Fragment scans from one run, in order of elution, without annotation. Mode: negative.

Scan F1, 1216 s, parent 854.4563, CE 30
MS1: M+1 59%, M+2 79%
259.017 912
269.138 902
313.098 999
345.097 975

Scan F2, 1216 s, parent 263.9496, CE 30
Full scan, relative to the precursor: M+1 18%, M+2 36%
53.406 919
72.506 819
74.126 724
85.237 741
100.663 939
116.567 757
125.537 999
173.958 839
178.432 792
235.308 796

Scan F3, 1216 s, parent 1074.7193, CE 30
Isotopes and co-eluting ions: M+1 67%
255.233 999
288.891 113
374.438 105
454.773 130
1071.211 126

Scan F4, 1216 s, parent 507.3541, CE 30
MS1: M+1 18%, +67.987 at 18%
59.014 999
61.989 325
83.723 285
137.325 217
141.475 227

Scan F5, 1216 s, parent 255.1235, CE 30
255.199 49
255.233 999

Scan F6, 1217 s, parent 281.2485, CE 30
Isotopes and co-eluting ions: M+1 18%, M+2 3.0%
116.972 11
281.249 999

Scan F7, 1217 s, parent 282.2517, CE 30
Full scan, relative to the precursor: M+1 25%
50.854 73
60.789 77
64.363 72
81.743 64
92.347 59
103.662 62
105.906 60
110.616 58
129.055 60
154.472 58
282.251 999

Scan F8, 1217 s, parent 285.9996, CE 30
59.014 999
113.014 107
225.979 205

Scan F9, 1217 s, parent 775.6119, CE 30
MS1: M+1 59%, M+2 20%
149.963 58
303.225 61
305.249 95
370.168 57
506.440 56
715.592 999
716.595 227
732.673 71

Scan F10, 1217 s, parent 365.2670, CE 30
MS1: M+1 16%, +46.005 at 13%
55.962 90
279.036 84
283.264 999
365.267 134

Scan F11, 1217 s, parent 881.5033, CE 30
366.957 890
381.105 999
721.392 925

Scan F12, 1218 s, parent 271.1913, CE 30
59.014 902
100.994 457
235.135 526
271.193 999

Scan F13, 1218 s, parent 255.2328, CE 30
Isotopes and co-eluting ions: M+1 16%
255.161 9
255.199 51
255.233 999
255.287 6
255.303 7

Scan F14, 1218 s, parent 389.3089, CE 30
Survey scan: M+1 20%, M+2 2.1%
59.014 999

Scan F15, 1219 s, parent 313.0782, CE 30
50.164 116
55.651 95
59.014 278
64.709 106
91.022 999
104.610 87
222.681 90
275.480 104

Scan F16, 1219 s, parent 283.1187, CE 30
282.252 11
283.198 7
283.264 999
283.347 7

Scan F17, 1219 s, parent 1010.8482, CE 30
146.179 41
166.985 47
175.932 46
266.155 44
267.233 496
269.248 100
281.248 999
281.286 73
282.253 170
283.264 242
295.265 588
296.270 69
297.278 120
406.271 55
683.144 51
1010.834 747

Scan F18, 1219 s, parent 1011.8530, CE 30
267.233 594
268.238 223
281.248 999
282.253 445
295.264 794
296.231 124
296.269 414
485.444 111
499.913 125

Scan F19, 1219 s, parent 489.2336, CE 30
57.286 443
59.014 999
195.662 363
266.822 352
432.421 398

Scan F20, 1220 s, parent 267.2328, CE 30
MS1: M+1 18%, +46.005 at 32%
53.033 81
53.182 76
99.681 71
100.750 75
148.227 73
173.465 101
267.233 999

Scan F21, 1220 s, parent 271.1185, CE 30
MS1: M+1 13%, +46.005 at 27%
211.918 328
215.227 322
271.120 999

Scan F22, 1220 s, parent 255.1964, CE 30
173.045 119
255.200 999

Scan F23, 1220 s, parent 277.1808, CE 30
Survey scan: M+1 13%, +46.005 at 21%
59.014 244
108.073 141
190.232 155
251.208 143
277.183 999

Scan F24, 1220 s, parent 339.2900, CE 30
57.022 147
61.988 179
128.964 146
208.050 148
339.287 999

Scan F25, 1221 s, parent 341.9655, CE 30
52.973 114
59.014 135
68.996 187
112.986 999

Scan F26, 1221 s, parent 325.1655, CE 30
215.269 531
325.166 999

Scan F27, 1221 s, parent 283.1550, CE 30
283.198 8
283.264 999

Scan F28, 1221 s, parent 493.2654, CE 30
53.020 426
55.743 419
56.603 466
59.014 802
61.988 999
141.252 432

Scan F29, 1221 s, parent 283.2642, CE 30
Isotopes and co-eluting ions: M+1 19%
283.184 5
283.199 7
283.264 999
283.330 6
283.346 7

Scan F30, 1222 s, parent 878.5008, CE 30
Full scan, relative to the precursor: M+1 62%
118.383 767
200.407 999
282.657 833

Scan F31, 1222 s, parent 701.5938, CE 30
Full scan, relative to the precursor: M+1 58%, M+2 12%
293.119 143
418.508 138
641.576 999

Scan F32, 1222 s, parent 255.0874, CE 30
255.162 7
255.200 47
255.233 999

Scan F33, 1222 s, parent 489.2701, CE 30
59.014 999
63.234 548
80.649 506
107.735 537
114.598 553

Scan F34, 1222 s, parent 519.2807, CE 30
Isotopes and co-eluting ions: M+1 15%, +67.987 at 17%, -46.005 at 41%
59.014 999
59.639 709
62.076 626
84.737 671
97.489 722
98.161 838
100.363 719
104.270 830
110.387 796
165.700 661
174.313 819
196.074 653

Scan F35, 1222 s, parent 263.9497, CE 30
62.385 666
68.583 745
146.229 743
177.500 927
180.789 734
190.113 999
217.703 677
242.938 856
249.546 826

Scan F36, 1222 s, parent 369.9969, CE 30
51.935 289
59.014 999
99.009 543
180.202 319

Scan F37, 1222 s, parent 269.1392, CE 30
62.081 999

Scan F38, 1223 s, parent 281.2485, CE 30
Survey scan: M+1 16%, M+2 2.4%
116.973 9
281.249 999

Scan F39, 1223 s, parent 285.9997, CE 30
59.014 999
153.839 115
225.980 130

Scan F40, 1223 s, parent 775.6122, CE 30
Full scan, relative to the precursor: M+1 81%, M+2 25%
231.969 61
281.776 62
715.593 999
716.592 220

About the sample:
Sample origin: Caenorhabditis elegans
Acquired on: Thermo Orbitrap ID-X Tribrid
Genotype: osm-8(dr170) mutant
Time: day 1 adult
Method: negative mode lipidomics, C18
Medium: NGM plates with OP50, 51 mM NaCl
Material: whole worms (day 1 adults)
Sample: sample source: C.Elegans tissue
Project: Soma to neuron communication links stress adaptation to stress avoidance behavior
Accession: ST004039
